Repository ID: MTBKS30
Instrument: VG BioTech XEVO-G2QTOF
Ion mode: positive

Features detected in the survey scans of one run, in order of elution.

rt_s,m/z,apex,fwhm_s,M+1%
407,130.967,1.8e2,3,-
407,128.950,1.7e2,6,-
407,349.180,1.7e2,4,-
407,523.215,1.6e2,2,-
407,94.044,1.4e2,4,-
407,147.932,1.8e2,3,-
407,190.955,1.6e2,2,-
407,293.212,1.6e2,5,-
408,163.038,2.8e2,4,-
408,151.034,1.4e2,7,-
408,102.012,2.0e2,1,-
408,111.523,1.6e2,2,-
408,113.016,1.3e2,2,-
408,922.437,2.2e2,3,-
408,163.035,1.4e2,2,-
408,199.167,1.4e2,2,-
409,183.139,1.3e2,2,-
409,211.171,1.3e2,4,-
409,153.127,2.3e2,2,-
409,156.991,1.3e2,1,-
409,171.150,1.2e2,3,-
410,223.991,1.3e2,1,-
410,139.989,3.0e2,3,-
410,149.929,1.5e2,6,-
410,197.153,1.5e2,2,-
410,449.101,1.4e2,3,-
410,102.011,2.1e2,4,-
410,147.932,2.0e2,1,-
410,295.227,1.8e2,3,-
410,566.222,1.3e2,2,-
410,509.181,2.9e2,4,-
410,130.046,1.2e2,3,-
410,148.061,1.8e2,5,-
411,565.213,3.6e2,3,-
411,139.985,2.2e2,1,-
411,607.167,1.2e2,2,-
411,509.173,1.7e2,2,31
411,223.984,1.7e2,2,-
411,169.083,1.5e2,3,-
412,188.959,1.4e2,1,-
412,113.017,1.4e2,4,-
412,142.124,1.5e2,2,-
412,520.207,1.2e2,2,-
412,186.957,1.8e2,3,-
412,143.040,1.7e2,4,-
412,565.223,2.3e2,2,-
412,130.966,2.2e2,2,-
412,111.521,2.1e2,3,-
412,128.953,2.1e2,2,-
412,607.154,1.6e2,2,-
412,199.173,1.3e2,2,-
412,253.217,1.2e2,7,-
412,153.132,1.2e2,2,-
413,91.502,1.4e2,2,-
413,147.933,1.3e2,3,-
413,109.103,1.3e2,1,-
413,110.020,3.2e2,6,-
413,565.198,1.5e2,1,-
413,169.977,2.4e2,11,-
413,142.120,1.3e2,1,-
414,141.982,1.6e2,2,-
414,102.014,1.4e2,2,-
414,301.171,1.4e2,1,-
414,167.142,1.2e2,2,-
414,186.980,1.2e2,2,-
414,283.605,1.4e2,2,-
414,301.183,3.4e2,2,-
414,94.047,1.2e2,2,-
414,128.949,1.7e2,2,-
415,228.196,3.4e2,6,-
415,148.061,1.4e2,2,-
415,223.992,1.3e2,2,-
415,530.309,1.2e2,1,-
415,130.049,1.9e2,5,-
415,423.291,1.5e2,5,-
415,181.122,4.0e2,4,-
415,183.134,1.6e2,1,-
416,533.220,1.9e2,6,36
416,153.125,2.8e2,2,-
416,163.039,2.7e2,3,-
416,149.931,1.9e2,7,-
416,186.956,1.8e2,3,-
416,193.161,1.4e2,3,-
416,111.520,2.9e2,6,-
416,301.283,1.8e2,3,-
416,156.992,1.5e2,8,-
416,169.077,1.5e2,3,-
416,149.133,1.3e2,7,-
416,175.147,1.2e2,3,-
416,148.065,1.2e2,4,-
416,140.997,1.4e2,4,-
417,183.138,1.8e2,2,-
417,142.121,1.8e2,4,-
417,141.983,1.5e2,4,-
418,158.152,3.4e2,3,-
419,90.505,2.5e2,4,-
419,188.955,2.2e2,1,-
419,675.271,2.1e2,1,-
420,153.129,2.0e2,4,-
420,190.959,1.7e2,2,-
420,167.143,1.6e2,2,-
420,199.989,1.4e2,3,-
420,156.990,1.9e2,5,-
420,223.066,1.7e2,3,-
420,158.150,1.4e2,1,-
421,171.149,1.6e2,4,-
421,90.503,1.4e2,1,-
421,223.989,1.6e2,4,-
421,405.279,1.2e2,2,-
421,113.015,2.7e2,3,-
421,91.504,1.9e2,2,-
421,279.094,1.9e2,1,-
421,186.981,1.6e2,4,-
421,158.156,1.3e2,1,-
421,441.295,1.2e2,3,-
421,148.061,2.4e2,5,-
421,130.050,2.1e2,4,-
421,111.524,2.1e2,1,-
421,143.039,2.0e2,3,-
421,130.966,1.5e2,2,-
421,102.012,1.4e2,2,-
421,441.307,1.2e2,2,-
422,147.929,2.2e2,1,-
422,112.521,1.5e2,3,-
422,121.102,1.7e2,2,-
422,94.044,1.7e2,4,-
422,147.119,2.3e2,1,-
423,167.143,1.8e2,2,-
423,423.290,1.7e2,4,-
423,128.952,1.7e2,3,-
423,102.033,1.2e2,2,-
424,185.156,1.6e2,1,-
424,186.952,1.3e2,3,-
424,165.126,1.2e2,2,-
424,199.168,1.6e2,2,-
424,158.984,1.3e2,4,-
424,188.957,1.9e2,2,-
424,253.221,1.4e2,2,-
425,149.931,2.1e2,6,-
425,183.137,1.6e2,2,-
425,186.977,1.5e2,1,-
425,169.977,2.4e2,3,-
425,214.090,1.8e2,1,-
425,148.057,1.7e2,3,-
426,142.120,1.8e2,4,-
426,190.958,1.4e2,6,-
426,110.019,3.2e2,1,-
426,91.502,1.3e2,4,-
426,113.062,1.3e2,3,-
427,167.145,1.8e2,1,-
427,199.171,1.4e2,4,-
427,186.958,2.0e2,4,-
427,186.980,1.4e2,3,-
429,167.141,1.3e2,3,-
429,153.123,1.2e2,3,-
429,223.989,1.2e2,4,-
429,171.142,1.9e2,3,-
429,185.152,1.3e2,3,-
429,111.525,1.3e2,3,-
429,255.156,1.9e2,4,-
429,167.147,1.4e2,3,-
430,195.992,1.3e2,1,-
430,251.193,1.2e2,2,-
430,227.165,2.0e2,3,-
430,128.950,1.8e2,2,-
430,102.011,1.5e2,4,-
430,293.209,1.4e2,2,-
430,141.982,1.6e2,1,-
430,169.973,1.8e2,2,-
431,163.038,2.9e2,4,-
431,185.155,1.8e2,1,-
431,149.132,1.4e2,7,-
431,186.953,1.4e2,1,-
431,153.129,2.1e2,7,-
431,130.966,1.5e2,5,-
432,90.505,3.5e2,2,-
432,188.956,2.2e2,2,-
432,90.507,2.2e2,1,-
432,167.139,1.7e2,2,-
432,112.518,1.4e2,2,-
432,224.166,2.1e2,1,-
432,186.978,1.7e2,4,-
433,130.006,3.8e2,1,-
433,139.989,2.3e2,2,-
433,139.983,1.8e2,2,-
433,186.958,1.4e2,3,-
433,253.219,1.3e2,4,-
434,295.236,1.7e2,2,-
434,167.143,1.6e2,4,-
434,253.214,1.5e2,2,-
434,171.142,1.3e2,2,-
434,467.230,1.2e2,3,-
434,184.988,3.0e2,2,-
434,186.980,1.8e2,4,-
434,112.520,1.3e2,2,-
435,113.016,1.8e2,4,-
435,433.235,1.4e2,1,-
435,224.165,3.4e2,8,-
435,130.050,2.1e2,2,-
435,158.957,3.9e2,2,-
435,141.983,2.2e2,2,-
435,190.958,1.3e2,3,-
435,131.530,1.3e2,1,-
435,130.965,1.7e2,8,-
435,148.056,1.2e2,4,-
436,169.084,1.4e2,2,-
436,156.990,1.2e2,5,-
436,185.154,1.4e2,6,-
436,188.957,1.3e2,2,-
436,147.930,1.7e2,2,-
436,223.987,1.6e2,1,-
437,148.060,1.4e2,6,-
437,149.929,1.4e2,5,-
437,143.035,1.2e2,2,-
437,140.997,1.7e2,5,-
437,153.126,2.0e2,3,-
437,295.223,1.3e2,3,-
438,199.171,1.9e2,4,-
438,90.502,1.7e2,2,-
439,111.523,2.6e2,3,-
439,142.123,2.0e2,2,-
439,110.019,2.8e2,2,-
439,156.993,1.6e2,4,-
440,94.044,1.4e2,4,-
440,181.159,1.4e2,5,-
440,188.954,1.8e2,5,-
440,111.516,1.6e2,1,-
440,142.118,1.4e2,2,-
440,228.266,1.4e2,2,-
441,169.975,2.1e2,8,-
441,499.231,2.0e2,2,-
441,91.501,1.6e2,1,-
441,184.990,3.0e2,5,-
441,293.208,1.5e2,2,-
441,163.037,2.0e2,1,-
441,230.245,1.5e2,1,-
442,169.085,1.3e2,1,-
442,190.955,1.5e2,4,-
442,269.211,1.3e2,2,-
442,197.151,1.3e2,2,-
442,139.987,3.5e2,7,-
442,153.126,1.6e2,3,-
442,186.953,1.6e2,8,-
442,182.983,1.5e2,1,-
442,143.040,1.4e2,6,-
442,141.982,1.2e2,6,-
442,147.929,1.2e2,2,-
442,149.929,2.3e2,1,-
443,110.020,2.4e2,4,-
443,102.012,1.3e2,7,-
443,199.169,2.6e2,1,-
443,186.957,1.6e2,2,-
443,251.199,2.1e2,1,-
444,131.532,2.0e2,1,-
444,113.014,1.3e2,4,-
444,147.933,1.3e2,1,-
444,91.505,1.4e2,7,-
444,224.165,3.5e2,7,-
445,143.039,1.6e2,2,-
445,163.039,1.7e2,3,-
445,110.018,2.1e2,5,-
445,1132.103,1.3e2,6,-
445,1120.862,1.2e2,3,-
446,111.520,3.0e2,7,-
446,1120.349,2.0e2,2,-
446,186.981,1.6e2,5,-
446,142.120,1.5e2,2,-
446,199.171,1.4e2,5,-
446,141.982,1.5e2,7,-
446,186.956,1.3e2,2,-
446,153.124,2.4e2,2,-
446,141.984,2.0e2,2,-
446,896.297,1.8e2,3,-
446,261.055,1.5e2,4,-
447,128.948,1.7e2,4,-
447,1120.369,1.7e2,6,-
447,178.061,1.5e2,5,-
447,905.876,1.5e2,5,-
447,132.531,1.3e2,3,-
448,147.930,1.5e2,5,-
448,223.992,1.5e2,3,-
448,171.150,1.4e2,5,-
448,1132.365,1.3e2,3,-
449,1120.115,1.9e2,5,-
449,186.984,1.9e2,4,-
449,171.137,1.4e2,7,-
450,1007.071,1.5e2,4,-
450,149.929,1.4e2,3,-
450,425.138,2.3e2,5,23
450,142.121,1.9e2,2,-
450,387.184,3.2e2,3,-
450,190.957,1.4e2,4,-
450,151.030,1.3e2,2,-
451,130.048,1.9e2,8,-
451,195.992,1.4e2,6,-
451,140.997,1.2e2,7,-
451,163.039,3.0e2,4,-
452,85.076,1.2e2,2,-
452,199.167,1.2e2,3,-
452,113.018,2.0e2,9,-
452,580.323,1.9e2,4,-
452,224.165,1.4e2,1,-
452,151.037,1.3e2,2,-
452,197.153,1.3e2,3,-
453,185.154,1.3e2,1,-
453,130.964,2.1e2,2,-
453,251.199,2.0e2,2,-
453,128.953,1.6e2,4,-
453,186.980,2.5e2,2,-
453,186.957,1.4e2,3,-
454,130.967,2.3e2,3,-
454,281.241,1.2e2,2,-
454,316.281,3.2e2,2,-
454,90.506,2.4e2,3,-
454,90.509,1.3e2,2,-
454,269.211,1.4e2,3,-
455,112.518,2.2e2,2,-
455,149.929,1.6e2,4,-
455,188.957,1.9e2,1,-
455,190.958,1.3e2,2,-
455,112.520,1.7e2,1,-
456,163.036,1.8e2,4,-
456,167.145,1.5e2,3,-
456,148.060,2.2e2,5,-
456,130.008,3.5e2,6,-
456,253.219,1.5e2,2,-
456,102.012,1.4e2,2,-
457,158.006,2.1e2,2,-
457,186.981,1.8e2,2,-
457,149.928,1.8e2,3,-
457,223.987,1.5e2,3,-
457,111.521,3.9e2,2,-
457,139.988,3.6e2,2,-
457,141.981,1.6e2,5,-
457,367.188,1.6e2,2,-
457,269.205,1.2e2,5,-
457,163.039,3.0e2,3,-
457,99.080,1.3e2,1,-
458,90.504,3.6e2,4,-
458,158.963,3.6e2,3,-
458,153.127,2.0e2,8,-
458,94.044,1.7e2,4,-
458,131.533,1.4e2,3,-
458,1011.331,1.3e2,2,-
459,110.020,3.7e2,4,-
459,113.018,2.6e2,4,-
459,147.932,1.6e2,4,-
459,195.994,1.2e2,4,-
459,186.986,1.6e2,4,-
459,130.965,1.3e2,5,-
460,224.162,2.8e2,4,-
460,111.519,2.0e2,7,-
460,143.040,1.5e2,4,-
460,89.504,1.2e2,1,-
460,251.198,2.2e2,5,-
460,130.048,1.9e2,5,-
460,1000.559,1.7e2,2,-
460,176.091,1.2e2,3,-
460,142.123,1.8e2,10,-
461,128.949,2.0e2,3,-
461,188.953,1.3e2,4,-
461,112.517,1.3e2,5,-
461,185.153,1.9e2,1,-
461,113.014,1.6e2,5,-
461,195.998,1.4e2,3,-
462,295.230,1.4e2,9,-
462,165.983,1.3e2,3,-
462,172.174,4.0e2,3,-
462,307.170,1.2e2,5,-
463,549.144,3.6e2,4,-
463,308.113,2.2e2,5,-
463,130.050,1.3e2,7,-
464,528.221,3.0e2,4,-
464,552.225,2.9e2,3,-
464,269.212,2.4e2,4,-
464,304.577,2.3e2,5,-
464,316.099,1.6e2,3,-
464,130.968,1.3e2,2,-
464,224.162,3.1e2,3,-
464,493.193,2.3e2,5,-
464,185.155,1.4e2,4,-
464,325.586,2.5e2,3,-
464,326.086,2.5e2,4,-
464,182.961,1.3e2,4,-
465,304.572,3.2e2,4,-
465,113.018,1.6e2,4,-
465,295.221,1.4e2,3,-
465,199.169,1.6e2,15,-
465,171.150,1.2e2,5,-
466,140.994,1.7e2,4,-
466,143.038,1.4e2,5,-
466,91.505,2.0e2,2,-
466,224.169,1.6e2,4,-
467,213.184,1.4e2,3,-
467,142.122,1.7e2,5,-
469,130.966,2.4e2,1,-
469,224.158,1.8e2,4,-
469,158.004,3.4e2,4,-
469,251.204,2.1e2,5,-
469,182.961,1.9e2,3,-
